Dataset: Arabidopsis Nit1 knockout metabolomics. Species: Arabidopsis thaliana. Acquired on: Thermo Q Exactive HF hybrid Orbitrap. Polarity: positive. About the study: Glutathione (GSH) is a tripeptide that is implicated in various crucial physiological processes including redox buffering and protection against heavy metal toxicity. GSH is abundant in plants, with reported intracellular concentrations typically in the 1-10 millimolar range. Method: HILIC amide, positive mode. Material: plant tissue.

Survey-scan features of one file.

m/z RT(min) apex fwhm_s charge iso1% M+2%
163.1329 6.41 2.2e6 31 - - -
254.1171 6.42 1.1e7 9 - - -
76.0758 6.42 3.2e6 3 - - -
385.1067 6.42 2.7e6 2 1 6 -
231.1705 6.42 2.3e6 3 - - -
209.1536 6.42 2.1e6 2 - - -
195.1233 6.42 1.5e6 3 - - -
395.1326 6.42 1.2e6 2 - - -
194.1543 6.42 1.2e6 28 - - -
158.1177 6.43 6.6e6 3 1 7 -
340.1605 6.43 5.2e6 3 1 14 -
207.0652 6.43 3.4e6 3 1 13 -
158.0813 6.43 1.8e6 13 - - -
548.1916 6.43 1.6e6 3 - - -
255.1124 6.44 2.7e6 5 - - -
88.0758 6.45 9.5e6 3 - - -
76.0758 6.45 4.6e6 4 - - -
116.1071 6.45 1.6e6 3 - - -
608.1592 6.46 3.5e6 8 - - -
218.0458 6.46 2.4e6 12 - - -
465.0965 6.46 2.0e6 2 1 28 -
230.1864 6.46 1.5e6 2 1 7 -
162.0762 6.46 1.5e6 3 - - -
504.2077 6.46 1.4e6 2 - - -
443.1598 6.46 5.0e6 3 1 21 -
413.1025 6.46 4.9e6 7 1 13 -
333.1559 6.46 3.1e6 3 1 17 -
300.1656 6.46 2.3e6 2 1 13 -
638.2164 6.46 1.9e6 2 1 24 -
266.1026 6.46 1.3e6 4 1 23 -
100.0758 6.48 8.5e6 2 - - -
102.1278 6.48 1.3e6 25 1 7 -
74.0965 6.48 2.0e6 7 - - -
359.2179 6.48 1.9e6 3 1 17 -
490.2289 6.49 1.0e7 2 1 26 -
177.1058 6.49 8.7e6 5 1 9 4
146.0635 6.49 7.1e6 23 - - -
116.0707 6.49 6.9e6 3 1 6 -
146.1177 6.49 3.3e6 2 1 10 -
278.1238 6.49 3.1e6 3 1 11 -
518.2601 6.49 2.5e6 2 1 26 -
160.1333 6.49 2.1e6 6 - - -
511.1582 6.49 1.8e6 2 1 24 -
455.1918 6.49 1.6e6 2 1 24 -
323.1815 6.49 1.3e6 3 - - -
495.1840 6.49 1.3e6 2 - - -
189.1276 6.49 1.2e6 2 - - -
88.0758 6.50 9.3e6 8 - - -
84.0445 6.50 1.7e6 11 - - -
181.0530 6.51 5.2e6 3 1 6 -
197.1730 6.51 2.0e6 31 - - -
174.1127 6.52 6.0e6 3 1 7 -
118.0863 6.52 3.2e6 8 - - -
90.0914 6.52 2.5e6 1 - - -
160.0969 6.52 2.1e6 3 - - -
190.1075 6.52 1.6e6 8 1 6 -
483.1648 6.52 3.0e6 2 1 22 -
391.0910 6.52 2.7e6 2 1 17 -
548.1913 6.52 2.4e6 2 1 33 -
285.1231 6.52 2.1e6 3 - - -
245.0593 6.52 1.8e6 3 - - -
411.1877 6.52 1.6e6 2 - - -
279.9681 6.52 1.5e6 2 - - -
285.1481 6.53 7.4e6 2 1 10 5
129.0659 6.53 2.5e6 2 - - -
397.1727 6.53 1.9e6 2 - - -
442.2187 6.54 4.6e6 2 1 19 -
74.0965 6.54 2.2e6 7 - - -
249.0872 6.54 1.8e6 2 - - -
382.1608 6.54 1.3e6 2 - - -
91.0543 6.54 1.2e6 2 - - -
438.1974 6.54 5.0e6 2 1 19 8
464.1684 6.54 4.2e6 2 1 20 -
441.1793 6.54 3.1e6 2 1 22 -
196.0746 6.54 2.7e6 8 - - -
313.1497 6.54 2.5e6 3 1 15 -
88.2817 6.54 2.4e6 2 - - -
147.0442 6.54 1.9e6 2 - - -
175.0391 6.54 1.9e6 2 - - -
490.1925 6.54 1.7e6 5 - - -
193.1259 6.54 1.7e6 2 - - -
84.0445 6.54 1.6e6 6 - - -
147.0765 6.54 1.4e6 2 - - -
88.2834 6.54 1.4e6 2 - - -
73.0649 6.54 1.4e6 2 - - -
352.1031 6.54 1.2e6 2 - - -
330.1761 6.55 8.6e6 3 1 16 4
151.0966 6.55 3.6e6 3 - - -
159.1129 6.55 1.3e6 3 - - -
323.1241 6.55 1.2e6 3 - - -
494.1187 6.56 8.7e6 2 1 20 12
100.0758 6.56 6.8e6 5 - - -
381.1403 6.56 4.9e6 3 1 16 9
184.1156 6.56 4.7e6 3 1 10 5
96.0808 6.56 4.6e6 3 1 7 -
138.1278 6.56 2.8e6 3 1 13 -
136.1122 6.56 2.3e6 3 1 6 -
103.5382 6.56 2.2e6 2 - - -
118.0652 6.56 2.1e6 30 - - -
103.5404 6.56 1.3e6 2 - - -
63.0258 6.56 1.2e6 3 - - -
539.1767 6.56 1.2e6 3 - - -
358.1499 6.56 5.4e6 4 1 17 -
185.1233 6.56 2.7e6 3 1 12 -
164.1105 6.57 5.7e6 3 1 8 5
234.0983 6.57 4.6e6 3 1 12 7
179.1067 6.57 3.3e6 3 1 11 -
180.0690 6.57 2.9e6 3 - - -
163.1118 6.57 1.4e6 4 - - -
524.1766 6.58 2.6e6 4 1 27 8
443.2978 6.60 5.6e6 2 1 19 3
492.2442 6.60 1.9e6 2 1 25 -
355.1178 6.60 1.4e6 4 1 25 -
402.1398 6.60 1.4e6 2 1 18 -
355.1866 6.60 1.3e6 3 1 21 -
265.1119 6.60 2.6e6 2 1 12 -
411.1863 6.60 1.4e6 3 1 24 -
235.1113 6.63 2.2e6 3 - - -
340.1604 6.63 1.2e6 2 - - -
176.0741 6.64 9.5e6 3 1 7 5
145.1085 6.64 7.5e6 3 1 6 -
231.1340 6.64 4.0e6 3 1 12 -
240.1013 6.64 2.9e6 4 1 10 -
161.0632 6.64 2.9e6 3 - - -
148.0791 6.64 2.2e6 2 - - -
196.0781 6.64 2.1e6 2 - - -
130.0863 6.64 1.8e6 3 - - -
128.0707 6.64 1.3e6 3 - - -
424.1816 6.64 1.3e6 2 - - -
85.0285 6.64 1.2e6 3 - - -
374.1447 6.64 1.2e6 3 1 17 -
84.9113 6.64 1.2e6 6 - - -
100.0758 6.65 7.0e6 4 - - -
352.1605 6.65 6.7e6 2 1 17 -
84.0444 6.65 2.2e6 3 - - -
191.1431 6.65 8.4e6 2 1 14 -
88.0758 6.65 8.2e6 5 - - -
146.0601 6.65 6.6e6 2 - - -
185.0446 6.65 6.1e6 2 - - -
191.0851 6.65 5.3e6 3 1 9 -
335.0611 6.65 5.1e6 2 - - -
303.1454 6.65 4.8e6 3 1 16 -
240.0716 6.65 3.3e6 2 - - -
471.1765 6.65 3.2e6 2 - - -
199.0634 6.65 2.6e6 3 - - -
198.0972 6.65 2.5e6 3 - - -
127.0390 6.65 1.3e6 3 - - -
231.0501 6.65 1.2e6 2 - - -
554.1873 6.65 1.2e6 2 1 27 -
225.0758 6.65 1.2e6 2 - - -
160.0605 6.66 1.1e7 2 - - -
202.1261 6.66 9.3e6 12 - - -
183.1493 6.66 6.3e6 2 - - -
240.1456 6.66 6.3e6 4 1 11 -
352.1029 6.66 6.1e6 2 1 16 -
209.0845 6.66 4.3e6 2 1 8 -
256.1393 6.66 3.7e6 2 - - -
217.1185 6.66 3.6e6 2 - - -
313.0853 6.66 3.5e6 2 1 19 -
560.2342 6.66 3.4e6 2 1 33 -
588.2657 6.66 2.9e6 2 1 39 -
454.2287 6.66 2.4e6 2 1 26 -
355.1504 6.66 2.3e6 2 - - -
397.1607 6.66 2.3e6 2 - - -
239.1127 6.66 2.2e6 2 - - -
419.1914 6.66 2.2e6 1 - - -
412.2177 6.66 1.8e6 2 - - -
190.1075 6.66 1.8e6 3 - - -
543.2073 6.66 1.7e6 2 - - -
260.1904 6.66 1.6e6 4 - - -
431.0013 6.66 1.6e6 2 - - -
91.0290 6.66 1.6e6 2 - - -
155.1431 6.66 1.5e6 2 - - -
170.1176 6.66 1.5e6 3 - - -
228.2027 6.66 1.4e6 2 - - -
284.1704 6.66 1.3e6 2 - - -
188.1283 6.66 1.3e6 2 - - -
230.1128 6.66 1.3e6 2 - - -
111.0918 6.66 1.2e6 7 - - -
230.1526 6.67 7.5e6 2 - - -
424.2115 6.67 7.3e6 2 1 14 -
265.1120 6.67 4.4e6 4 - - -
100.1121 6.67 2.9e6 2 - - -
224.9752 6.67 1.6e6 1 - - -
233.4517 6.67 1.6e6 2 - - -
160.0757 6.67 1.4e6 2 - - -
475.1580 6.67 1.2e6 2 - - -
355.1867 6.67 8.2e6 2 1 19 -
74.0965 6.67 3.7e6 5 - - -
293.1134 6.67 1.3e6 2 - - -
384.1768 6.68 6.3e6 2 - - -
400.2446 6.68 1.6e6 2 - - -
377.0749 6.69 1.1e7 2 1 15 -
234.0198 6.69 9.0e6 2 1 7 9
393.1426 6.69 5.7e6 2 - - -
95.0605 6.69 3.5e6 2 - - -
125.0711 6.69 9.8e6 2 1 7 -
366.1429 6.69 9.1e6 2 1 19 -
328.1870 6.69 7.0e6 3 1 21 -
292.1328 6.69 6.8e6 2 - - -
321.0949 6.69 6.7e6 2 1 15 -
144.0787 6.69 1.5e6 2 - - -
129.1387 6.71 2.2e6 5 - - -
146.1653 6.71 1.1e7 7 1 8 -
181.0375 6.71 7.4e6 2 - - -
88.0758 6.71 6.9e6 6 - - -
386.1813 6.71 2.8e6 3 1 20 -
124.9227 6.71 2.2e6 1 - - -
112.8958 6.72 8.2e6 5 - - -
114.8928 6.72 2.6e6 4 - - -
385.1067 6.72 1.3e6 2 - - -
169.0739 6.73 5.6e6 4 1 7 7
280.8187 6.73 1.9e6 4 - - -
396.1504 6.73 1.7e6 3 1 21 -
188.0707 6.73 5.6e6 3 1 11 -
103.0543 6.73 2.8e6 2 1 8 -
417.0797 6.73 1.2e6 3 - - -
281.0092 6.74 3.4e6 3 1 12 13
243.0532 6.74 2.7e6 3 1 12 -
325.9596 6.75 4.8e6 2 1 9 20
409.9211 6.75 4.3e6 2 1 11 28
121.0842 6.75 3.3e6 3 - - -
380.2182 6.75 2.6e6 2 1 19 -
581.1636 6.76 4.9e6 3 1 26 8
560.2343 6.76 4.0e6 3 1 22 -
132.1214 6.76 3.4e6 3 - - -
418.1741 6.76 1.5e6 2 1 21 -
543.2076 6.76 1.4e6 3 1 26 -
619.1195 6.76 1.4e6 4 1 29 -
506.2059 6.76 1.3e6 2 1 18 -
202.9179 6.77 1.6e6 3 - - -
74.0965 6.79 2.1e6 7 - - -
417.0352 6.79 1.6e6 3 1 14 15
76.0758 6.79 2.2e6 2 - - -
129.1387 6.79 1.3e6 5 - - -
137.0632 6.81 4.6e6 3 1 5 6
299.1162 6.81 4.6e6 3 1 13 4
163.0901 6.82 6.9e6 4 1 7 5
443.0954 6.82 3.3e6 3 1 23 -
422.1660 6.82 1.6e6 2 1 20 -
201.0461 6.82 1.6e6 4 - - -
122.9193 6.85 1.2e6 8 - - -
160.1082 6.85 8.5e6 3 1 7 -
240.0820 6.85 1.7e6 22 - - -
304.0795 6.85 1.4e6 3 - - -
100.0758 6.86 3.6e6 3 - - -
123.9279 6.86 2.3e6 6 - - -
86.0965 6.87 5.8e6 3 1 5 -
182.0580 6.87 5.0e6 4 1 8 7
144.1020 6.87 3.4e6 4 1 8 -
242.0613 6.87 3.3e6 3 1 9 9
291.9752 6.87 2.8e6 3 1 7 19
238.0932 6.87 2.2e6 3 - - -
438.1020 6.87 1.8e6 4 1 20 12
639.9762 6.87 1.3e6 4 1 20 36
556.0149 6.88 7.9e6 3 1 20 24
518.0590 6.88 3.2e6 3 1 18 20
400.1461 6.88 2.5e6 3 1 16 4
100.0758 6.88 3.3e6 5 - - -
123.9279 6.89 2.5e6 2 - - -
409.1296 6.89 1.6e6 3 1 20 -
79.9898 6.89 1.5e6 12 - - -
204.1055 6.89 1.2e6 3 - - -
307.0791 6.92 2.8e6 3 1 14 -
392.0745 6.93 2.1e6 3 1 17 -
354.1186 6.93 1.5e6 2 1 11 -
123.9279 6.94 3.1e6 5 - - -
88.0758 6.94 2.3e6 7 - - -
391.1269 6.96 1.3e6 3 1 27 -
124.9281 6.97 1.3e6 14 - - -
234.1257 6.99 2.0e6 18 - - -
126.9208 6.99 1.6e6 14 - - -
118.0863 7.00 7.6e6 1 - - -
72.7102 7.00 1.6e6 12 - - -
207.1420 7.00 5.4e6 3 1 10 -
546.7282 7.00 1.8e6 10 - - -
626.6932 7.01 5.4e6 9 - - -
710.6548 7.01 3.4e6 9 1 17 74
628.6913 7.01 3.3e6 9 1 9 30
794.6159 7.01 2.5e6 10 1 32 80
150.0948 7.01 2.2e6 4 - - -
184.0195 7.01 1.9e6 18 - - -
462.7663 7.01 1.8e6 12 - - -
210.8824 7.01 1.7e6 12 - - -
79.9898 7.01 1.5e6 7 - - -
880.5752 7.01 1.5e6 6 1 26 37
188.0507 7.01 1.4e6 3 - - -
291.8508 7.02 5.2e6 12 - - -
878.5773 7.02 1.3e6 10 1 55 -
122.9292 7.03 2.8e6 12 - - -
86.0964 7.03 1.5e6 1 - - -
132.1019 7.03 1.1e7 1 - - -
122.9308 7.03 1.5e6 3 - - -
222.1966 7.05 1.5e6 3 - - -
208.0139 7.05 1.1e7 3 1 6 14
74.0965 7.05 3.0e6 2 - - -
291.9752 7.05 1.9e6 3 - - -
261.1560 7.05 1.5e6 4 1 13 -
171.1129 7.06 1.6e6 3 - - -
130.0864 7.07 2.8e6 3 1 7 -
353.0636 7.08 1.5e6 3 - - -
133.1057 7.08 2.8e6 2 1 5 -
392.0747 7.10 9.0e6 3 1 17 6
332.1344 7.10 8.7e6 4 1 17 3
146.0635 7.10 8.4e6 4 - - -
100.0758 7.10 5.7e6 4 - - -
207.0654 7.10 3.9e6 3 1 11 -
430.0306 7.10 1.9e6 3 1 15 -
221.0924 7.10 1.4e6 3 1 18 -
62.0603 7.11 8.6e6 1 - - -
290.0640 7.11 1.9e6 4 1 10 6
131.1293 7.11 1.6e6 4 - - -
194.1178 7.11 1.3e6 4 1 11 -
362.1351 7.11 1.2e6 3 1 21 -
74.0965 7.11 3.7e6 6 - - -
323.0565 7.13 1.9e6 3 - - -
146.1653 7.14 5.3e6 13 - - -
118.0653 7.14 1.5e6 6 - - -
88.0758 7.15 7.5e6 7 - - -
342.1412 7.15 4.9e6 3 1 13 -
380.0971 7.15 2.6e6 3 1 15 8
307.0793 7.15 2.1e6 2 1 10 -
180.0881 7.15 1.9e6 3 1 6 -
208.1810 7.16 2.2e6 2 1 12 -
129.1215 7.17 8.5e6 3 1 6 21
396.1769 7.17 1.2e6 3 1 17 -
252.2073 7.18 3.7e6 3 1 15 -
118.0864 7.19 1.1e7 3 - - -
146.0635 7.19 8.5e6 15 - - -
146.0604 7.19 5.3e6 2 1 10 -
202.1262 7.19 4.0e6 32 - - -
325.1397 7.19 3.6e6 2 1 17 -
335.0741 7.19 2.0e6 7 1 11 -
188.1106 7.19 1.8e6 32 1 10 7
215.1023 7.19 1.6e6 3 1 10 -
329.1710 7.19 1.4e6 2 1 18 -
86.0965 7.19 1.3e6 5 - - -
212.0590 7.19 1.2e6 2 - - -
323.0565 7.20 5.4e6 2 1 11 9
793.3296 7.20 2.1e6 2 1 49 -
576.2293 7.20 7.7e6 3 1 27 -
386.1306 7.20 7.0e6 3 1 16 7
224.0776 7.20 5.6e6 3 1 9 8
597.1586 7.20 2.8e6 3 1 31 9
381.1773 7.20 2.2e6 3 1 18 -
504.0435 7.20 2.0e6 3 1 19 21
483.1140 7.20 1.7e6 3 1 18 10
559.2027 7.20 1.6e6 3 1 31 -
541.9994 7.20 1.5e6 3 1 13 23
207.1381 7.20 1.4e6 4 1 12 -
466.0875 7.20 1.2e6 3 - - -
100.0758 7.21 6.6e6 10 1 6 -
146.0812 7.21 4.7e6 4 1 6 -
256.2021 7.23 2.9e6 2 1 10 -
303.1932 7.23 2.0e6 2 1 16 -
176.0919 7.23 1.2e6 7 1 9 -
217.1185 7.24 1.0e7 2 1 11 -
255.0744 7.24 3.0e6 2 1 8 7
490.1923 7.24 1.8e6 2 1 21 -
328.1969 7.24 1.4e6 2 1 13 -
282.1199 7.25 4.0e6 2 1 10 -
101.0422 7.26 1.8e6 3 - - -
74.0965 7.26 3.8e6 6 1 6 -
158.0271 7.27 3.6e6 11 - - -
578.2448 7.27 2.1e6 4 1 24 -
70.0652 7.28 8.1e6 2 1 5 -
133.0319 7.28 4.3e6 3 - - -
118.0686 7.29 7.1e6 3 1 6 -
271.1511 7.29 6.9e6 3 1 13 10
158.0612 7.29 3.5e6 3 - - -
522.2007 7.29 2.7e6 4 1 31 -
104.0529 7.29 1.4e6 3 - - -
439.2190 7.29 2.9e6 3 1 25 -
300.1655 7.29 2.0e6 3 1 8 -
255.0977 7.30 5.8e6 2 1 11 -
123.0553 7.30 2.1e6 3 - - -
305.1209 7.31 3.6e6 3 1 15 -
203.1028 7.31 2.1e6 3 1 11 -
578.2082 7.31 1.6e6 2 1 21 -
358.1531 7.31 1.2e6 2 - - -
250.1473 7.32 5.9e6 3 1 15 -
288.1035 7.32 4.3e6 2 1 13 -
225.0758 7.32 3.2e6 3 1 10 -
86.0600 7.32 1.9e6 1 - - -
241.0586 7.32 1.3e6 3 - - -
221.0922 7.32 1.3e6 3 1 27 -
432.1866 7.32 2.2e6 3 1 25 -
207.0653 7.32 1.9e6 3 - - -
422.1659 7.33 5.3e6 7 1 19 5
409.1108 7.33 2.4e6 3 1 25 -
335.0740 7.33 1.8e6 3 - - -
309.0407 7.34 9.3e6 3 1 9 9
246.1338 7.34 7.4e6 7 1 13 -
443.0952 7.34 2.8e6 5 - - -
386.1514 7.34 2.4e6 3 1 23 -
348.1954 7.34 2.1e6 2 1 12 -
74.0965 7.34 3.7e6 2 1 5 -
100.0758 7.35 5.7e6 14 - - -
244.2134 7.36 7.7e6 3 1 11 -
260.0534 7.36 1.1e7 6 1 9 6
